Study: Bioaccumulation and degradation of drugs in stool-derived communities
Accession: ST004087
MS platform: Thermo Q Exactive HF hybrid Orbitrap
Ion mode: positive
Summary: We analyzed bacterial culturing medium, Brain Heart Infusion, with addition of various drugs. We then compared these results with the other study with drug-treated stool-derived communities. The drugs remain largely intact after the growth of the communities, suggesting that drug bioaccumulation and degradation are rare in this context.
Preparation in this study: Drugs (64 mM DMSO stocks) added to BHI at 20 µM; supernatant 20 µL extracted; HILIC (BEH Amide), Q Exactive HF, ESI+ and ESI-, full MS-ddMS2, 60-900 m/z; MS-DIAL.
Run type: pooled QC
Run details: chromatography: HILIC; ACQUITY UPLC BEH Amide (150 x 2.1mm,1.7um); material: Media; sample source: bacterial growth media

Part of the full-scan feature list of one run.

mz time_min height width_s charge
269.1497 0.53 4.2e5 4 -
180.1132 0.53 4.2e5 5 -
265.1548 0.53 4.1e5 2 -
248.1283 0.53 3.8e5 3 -
150.0584 0.53 3.8e5 4 -
74.0606 0.53 3.7e5 4 -
181.0972 0.54 4.9e6 4 1
356.2545 0.54 3.4e6 2 1
169.0972 0.54 2.4e6 2 -
234.1336 0.54 2.2e6 2 -
188.1282 0.54 2.0e6 2 -
285.1440 0.54 1.8e6 2 -
236.1282 0.54 1.7e6 3 -
112.0759 0.54 1.6e6 5 -
172.0968 0.54 1.2e6 5 -
188.0741 0.54 1.1e6 6 -
279.1704 0.54 7.9e5 2 -
291.1704 0.54 7.9e5 3 -
343.2229 0.54 7.2e5 2 -
212.1281 0.54 5.2e5 4 -
150.0914 0.54 4.0e5 5 -
289.1756 0.54 3.9e5 2 -
237.1234 0.54 3.8e5 6 -
384.2129 0.54 3.5e6 6 1
169.0609 0.54 1.9e6 2 -
230.1388 0.54 1.6e6 3 -
155.0815 0.54 1.5e6 4 -
152.0343 0.54 1.5e6 2 -
342.2386 0.54 1.1e6 3 -
227.0113 0.54 1.0e6 2 -
116.0820 0.54 9.6e5 2 -
233.9883 0.54 9.3e5 2 -
243.1705 0.54 8.3e5 3 -
223.1077 0.54 5.0e5 2 -
324.1916 0.54 4.9e5 2 -
200.0918 0.54 4.9e5 4 -
149.0234 0.54 4.2e5 5 -
358.1762 0.54 4.1e5 6 -
537.5353 0.54 3.9e5 5 -
128.5139 0.55 4.6e6 2 -
117.0059 0.55 4.1e6 2 -
361.0483 0.55 3.5e6 2 -
196.9566 0.55 3.3e6 3 -
217.9772 0.55 3.1e6 3 -
175.9827 0.55 2.4e6 14 -
319.1865 0.55 2.1e6 4 -
167.0816 0.55 1.6e6 2 -
301.2122 0.55 1.5e6 2 -
194.1289 0.55 1.2e6 6 -
398.2650 0.55 7.1e5 2 -
213.1234 0.55 5.4e5 2 -
136.0619 0.55 4.2e5 2 -
147.0074 0.56 4.0e6 1 -
225.1234 0.56 6.3e5 5 -
135.4995 0.56 4.6e6 2 -
365.9031 0.56 3.2e6 3 -
62.0189 0.56 3.1e6 1 -
324.8763 0.56 2.5e6 2 -
158.0634 0.56 2.1e6 2 -
223.9684 0.56 1.9e6 2 -
326.0856 0.56 1.7e6 1 -
273.1811 0.56 1.5e6 4 -
344.2280 0.56 6.8e5 2 -
287.1966 0.57 5.1e6 3 -
252.1231 0.57 4.0e6 4 -
221.9732 0.57 3.9e6 3 -
165.5012 0.57 3.0e6 5 -
134.9564 0.57 2.3e6 3 -
83.0166 0.57 2.0e6 2 -
97.0400 0.57 2.2e6 4 -
62.0190 0.58 4.2e6 7 -
255.9631 0.58 2.5e6 6 -
453.3069 0.58 1.4e6 4 -
160.0344 0.59 4.1e6 6 -
81.0307 0.59 2.8e6 4 -
161.0269 0.59 2.3e6 5 -
62.9904 0.59 4.6e6 7 -
64.2394 0.59 1.2e6 4 -
104.9254 0.59 1.1e6 3 -
143.9902 0.60 2.7e6 5 -
183.9949 0.60 2.0e6 5 -
145.9858 0.61 4.3e6 6 -
260.9559 0.61 3.0e6 4 -
81.0040 0.61 2.5e6 7 -
101.0035 0.61 2.3e6 3 -
63.0070 0.61 2.8e6 8 -
274.1838 0.61 1.8e6 7 -
142.0121 0.61 1.3e6 4 -
157.0703 0.62 5.1e6 4 -
65.9941 0.62 4.0e6 3 -
157.5882 0.63 2.1e6 4 -
156.9986 0.63 4.9e6 6 -
90.0553 0.63 2.2e6 36 -
154.0863 0.64 4.2e6 8 -
124.0758 0.65 4.5e6 4 -
162.0774 0.65 3.2e6 4 -
115.0504 0.65 2.6e6 4 -
160.0969 0.65 1.9e6 4 -
292.1035 0.65 1.6e6 5 -
305.1707 0.65 3.6e6 5 -
146.0602 0.65 2.7e6 5 -
114.0916 0.65 1.7e6 33 -
273.1808 0.65 1.7e6 4 -
223.9683 0.65 1.3e6 4 -
324.8765 0.65 1.2e6 3 -
158.1177 0.65 9.8e5 8 -
204.1232 0.66 2.2e6 4 -
81.0311 0.66 1.8e6 4 -
138.0914 0.67 3.8e6 8 -
339.1374 0.67 2.7e6 3 -
186.0762 0.67 1.4e6 3 -
313.1433 0.67 1.1e6 4 -
225.1234 0.67 1.1e6 3 -
218.1387 0.68 4.3e6 4 -
188.0918 0.68 1.4e6 4 -
135.4995 0.68 3.4e6 4 -
149.0710 0.68 3.1e6 4 -
336.1666 0.68 1.3e6 2 -
134.9563 0.68 1.3e6 6 -
126.4942 0.69 2.2e6 4 -
221.9731 0.69 2.2e6 6 -
104.0709 0.69 1.3e6 4 -
135.0553 0.69 9.3e5 2 -
233.0955 0.69 9.3e5 2 -
236.0951 0.70 8.0e5 4 -
227.1391 0.70 4.7e6 6 1
379.2378 0.70 2.8e6 3 -
370.2336 0.70 1.8e6 4 -
108.0447 0.70 1.7e6 3 -
172.0968 0.70 1.5e6 5 -
196.9566 0.71 2.6e6 8 -
217.9773 0.71 2.6e6 8 -
147.0074 0.71 2.0e6 4 -
199.1886 0.71 1.2e6 93 -
111.0205 0.71 1.1e6 3 -
208.0969 0.71 9.3e5 6 -
151.0867 0.71 6.4e5 2 -
207.1856 0.71 2.9e6 5 -
128.0708 0.71 2.3e6 5 -
229.1547 0.71 2.0e6 5 -
108.0008 0.71 9.9e5 3 -
199.9753 0.71 9.6e5 3 -
292.0299 0.71 9.3e5 3 -
195.1128 0.71 8.1e5 2 -
301.1757 0.71 5.2e5 5 -
139.0866 0.71 4.2e5 4 -
155.0815 0.72 4.8e6 4 -
173.1285 0.72 3.8e6 7 -
213.1022 0.72 9.8e5 3 -
237.1233 0.72 8.8e5 3 -
128.5138 0.73 3.3e6 4 -
531.1560 0.73 2.7e6 3 1
331.9153 0.73 1.1e6 2 -
372.2320 0.73 8.4e5 2 -
342.0747 0.73 6.2e5 4 -
301.0483 0.73 6.0e5 3 -
218.9755 0.73 5.6e5 7 -
142.0863 0.73 3.9e5 2 -
117.0059 0.73 2.8e6 7 -
220.9760 0.73 2.0e6 6 -
241.1699 0.73 1.5e6 3 -
201.1234 0.73 1.5e6 4 -
263.9987 0.73 1.3e6 3 -
61.0401 0.73 7.4e5 3 -
132.0656 0.73 6.6e5 3 -
245.1283 0.73 3.7e5 5 -
184.9856 0.74 3.8e6 16 -
174.0762 0.74 2.5e6 2 -
221.9680 0.74 1.5e6 6 -
309.1557 0.74 1.3e6 3 -
511.2555 0.74 9.6e5 4 -
212.0918 0.74 8.7e5 5 -
182.0369 0.74 6.6e5 4 -
296.0693 0.74 5.9e5 2 -
97.0400 0.74 5.0e5 4 -
156.0656 0.75 3.7e6 2 -
139.9879 0.75 1.4e6 18 -
211.1227 0.75 1.2e6 2 -
288.1343 0.75 6.4e5 3 -
141.9834 0.75 5.7e5 6 -
196.0969 0.75 4.7e5 6 -
169.9773 0.75 4.5e5 9 -
149.0234 0.75 4.3e5 25 -
537.5350 0.75 4.0e5 4 -
159.1129 0.75 1.2e6 6 -
439.1323 0.75 3.9e5 2 -
186.9809 0.76 1.4e6 17 -
118.0653 0.76 1.4e6 5 -
291.1551 0.76 1.0e6 6 -
296.1353 0.76 1.0e6 5 -
287.8888 0.76 9.8e5 7 -
223.9883 0.76 6.7e5 18 -
227.1543 0.77 4.2e6 6 1
169.0760 0.77 4.0e6 3 -
235.1077 0.77 7.5e5 6 -
252.1230 0.77 7.1e5 5 -
246.1336 0.77 5.8e5 5 -
122.0602 0.77 5.4e5 4 -
226.0120 0.77 4.9e5 6 -
205.1700 0.77 4.2e6 6 1
158.0812 0.77 2.0e6 5 -
328.9153 0.77 1.8e6 11 -
247.1077 0.77 9.4e5 3 -
141.0739 0.77 7.2e5 8 -
184.0969 0.77 5.5e5 6 -
359.2652 0.77 4.9e5 2 -
319.1399 0.77 3.7e5 5 -
176.0918 0.78 2.2e6 2 -
317.0301 0.78 1.7e6 5 -
183.9890 0.78 1.5e6 14 -
180.1019 0.78 9.0e5 5 -
261.1446 0.78 7.3e5 7 -
89.5072 0.78 7.2e5 11 -
238.1073 0.78 6.9e5 5 -
110.5220 0.78 6.2e5 4 -
305.8993 0.78 5.6e5 6 -
280.1810 0.78 4.7e5 3 -
335.0325 0.78 4.7e5 6 -
171.1128 0.78 4.2e5 7 -
270.1811 0.78 4.0e5 12 -
111.0556 0.78 3.8e5 6 -
130.0864 0.79 1.6e6 6 -
358.0567 0.79 1.2e6 4 -
200.9957 0.79 9.7e5 12 -
215.1391 0.79 9.4e5 4 -
110.0651 0.79 2.6e6 3 -
257.1496 0.79 1.9e6 5 -
197.0921 0.79 1.4e6 4 -
321.0695 0.79 1.4e6 3 -
168.1131 0.79 1.4e6 4 -
425.9728 0.79 8.5e5 4 -
234.1336 0.79 7.4e5 3 -
396.2128 0.79 6.1e5 3 -
70.0656 0.79 5.7e5 10 -
211.1442 0.79 4.2e5 5 -
455.2865 0.79 4.2e5 3 -
103.9561 0.79 4.1e5 6 -
336.1899 0.79 3.6e5 4 -
437.1164 0.80 1.6e6 4 -
423.1035 0.80 1.1e6 4 1
493.2656 0.80 9.6e5 4 1
280.0431 0.80 9.1e5 4 -
211.1265 0.80 9.1e5 6 -
255.1339 0.80 7.8e5 7 -
210.1125 0.80 7.2e5 5 -
283.1651 0.80 4.4e5 5 -
178.0863 0.80 3.5e5 5 -
344.2179 0.81 3.0e6 8 1
159.9692 0.81 1.9e6 14 -
245.1496 0.81 1.6e6 7 1
271.1652 0.81 1.3e6 5 -
97.9691 0.81 1.2e6 14 -
441.2706 0.81 1.1e6 5 -
194.1037 0.81 8.4e5 3 -
70.2995 0.81 5.4e5 4 -
70.3006 0.81 3.7e5 5 -
110.0203 0.81 5.0e6 15 -
138.9953 0.81 2.8e6 15 -
180.9898 0.81 1.8e6 14 -
113.0347 0.81 9.1e5 4 -
140.9957 0.81 7.1e5 9 -
305.1131 0.81 5.3e5 5 -
95.0607 0.81 5.1e5 7 -
307.9788 0.81 4.9e5 3 -
69.5521 0.81 4.6e5 7 -
327.1550 0.81 4.5e5 8 -
425.2758 0.81 4.0e5 7 -
123.0475 0.81 3.8e5 3 -
253.1532 0.81 3.6e5 7 -
330.9159 0.81 3.5e5 5 -
266.1652 0.82 1.7e6 4 1
277.1379 0.82 1.7e6 9 -
340.0590 0.82 9.8e5 5 -
129.0659 0.82 9.0e5 4 -
143.0815 0.82 7.1e5 4 -
187.1076 0.82 6.1e5 5 -
240.1216 0.82 5.3e5 4 -
80.0277 0.82 4.0e5 6 -
249.0057 0.82 4.0e5 2 -
98.5123 0.83 3.6e6 16 -
299.0324 0.83 2.2e6 4 -
107.0705 0.83 9.5e5 98 -
274.2074 0.83 8.5e5 3 -
310.1917 0.83 7.9e5 8 -
269.1924 0.83 6.7e5 3 -
340.2140 0.83 6.5e5 3 -
464.1277 0.83 5.2e5 3 -
68.0495 0.83 4.9e5 8 -
194.0970 0.83 4.9e5 6 -
387.0878 0.83 4.3e5 2 -
275.1593 0.83 4.0e5 6 -
192.0689 0.83 1.3e6 6 -
480.1544 0.83 1.3e6 3 -
181.9882 0.83 7.2e5 14 -
294.0535 0.83 6.8e5 4 -
285.1439 0.83 4.9e5 8 -
192.0767 0.83 4.8e5 7 -
153.1022 0.83 4.7e5 10 -
340.2198 0.83 4.2e5 3 -
224.0116 0.84 7.1e5 14 -
430.0738 0.84 3.5e5 3 -
197.1107 0.85 2.7e6 5 -
152.0706 0.85 1.0e6 8 -
360.0186 0.85 4.4e5 5 -
295.1296 0.85 4.2e5 7 -
279.1591 0.85 3.9e5 13 -
237.1123 0.85 3.8e5 6 -
250.1162 0.85 3.1e6 4 1
115.0868 0.85 1.6e6 5 -
285.0166 0.85 1.6e6 4 -
116.1436 0.85 1.5e6 14 -
466.1398 0.85 1.3e6 4 -
268.1656 0.85 1.3e6 6 -
326.0433 0.85 1.1e6 4 -
280.0377 0.85 1.0e6 4 -
209.1285 0.85 7.8e5 4 -
130.1591 0.85 7.7e5 8 -
254.1499 0.85 7.6e5 7 -
202.1227 0.85 6.7e5 65 -
255.1702 0.85 6.2e5 6 -
128.1071 0.85 5.0e5 5 -
337.1393 0.85 4.9e5 5 -
77.0455 0.85 4.5e5 8 -
360.0675 0.85 4.3e5 6 -
99.0556 0.86 2.8e6 5 -
398.0215 0.86 1.4e6 5 -
328.0590 0.86 1.3e6 6 -
74.5233 0.86 9.5e5 6 -
279.1342 0.86 7.0e5 8 -
477.2433 0.86 5.1e5 4 -
329.0052 0.86 4.1e5 10 -
252.1495 0.87 1.3e6 6 -
509.1807 0.87 1.1e6 5 1
245.0958 0.87 1.0e6 3 -
113.1075 0.87 6.1e5 6 -
109.0226 0.87 4.4e5 22 -
594.1428 0.87 4.1e5 2 -
579.1425 0.87 3.6e5 2 -
136.0618 0.87 4.4e6 6 -
177.1386 0.87 9.1e5 8 -
455.2614 0.87 9.0e5 4 -
481.1378 0.87 6.7e5 3 -
74.5246 0.87 6.5e5 5 -
139.0866 0.87 4.8e5 16 -
524.1803 0.88 1.2e6 4 1
274.1184 0.88 9.4e5 5 -
141.1023 0.88 7.3e5 6 -
127.0503 0.88 7.1e5 4 -
171.0764 0.88 4.5e5 4 -
525.2242 0.88 3.6e5 3 -
324.0933 0.88 3.6e5 3 -
233.1032 0.89 7.9e5 5 -
369.0856 0.89 6.9e5 6 -
323.0800 0.89 2.2e6 6 -
257.1648 0.89 2.1e6 5 -
239.1177 0.89 2.0e6 8 -
170.0812 0.89 1.8e6 6 -
170.6228 0.89 6.3e5 4 -
373.1781 0.89 5.9e5 4 -
469.2769 0.89 5.9e5 4 -
125.1074 0.89 4.3e5 11 -
195.1045 0.89 4.3e5 7 -
183.0951 0.90 3.2e6 5 -
202.0418 0.90 2.3e6 8 1
85.0584 0.90 1.2e6 4 -
167.0732 0.90 9.6e5 4 -
379.1069 0.90 9.6e5 4 -
85.0601 0.90 7.9e5 4 -
539.2392 0.90 7.3e5 3 -
375.0672 0.90 5.7e5 5 -
139.0676 0.90 4.7e5 6 -
467.2863 0.90 3.7e5 6 -
484.0096 0.90 3.6e5 3 -
470.2611 0.91 1.5e6 4 1
138.0691 0.91 1.3e6 4 -
538.1960 0.91 7.7e5 4 -
539.1796 0.91 6.3e5 3 -
284.1005 0.91 5.2e5 5 -
154.1591 0.91 4.7e5 10 -
383.1015 0.91 4.2e5 4 -
485.2603 0.91 3.9e5 3 -
297.0535 0.91 3.8e5 3 -
266.2024 0.91 3.6e5 7 -
565.5666 0.91 3.6e5 7 -
230.0730 0.91 4.5e6 8 1
61.0402 0.91 3.8e6 2 -
114.0552 0.91 3.4e6 6 -
338.0797 0.91 3.0e6 5 1
131.0816 0.91 1.9e6 5 -
249.1346 0.91 1.1e6 6 -
68.7819 0.91 7.5e5 4 -
223.1805 0.91 6.3e5 10 -
333.9307 0.91 5.3e5 2 -
68.7831 0.91 5.3e5 8 -
183.0764 0.91 4.4e5 3 -
179.0451 0.91 4.2e5 3 -
146.0666 0.91 4.1e5 2 -
310.1476 0.91 3.9e5 4 -
261.1269 0.92 4.5e6 9 1
282.1197 0.92 2.2e6 5 -
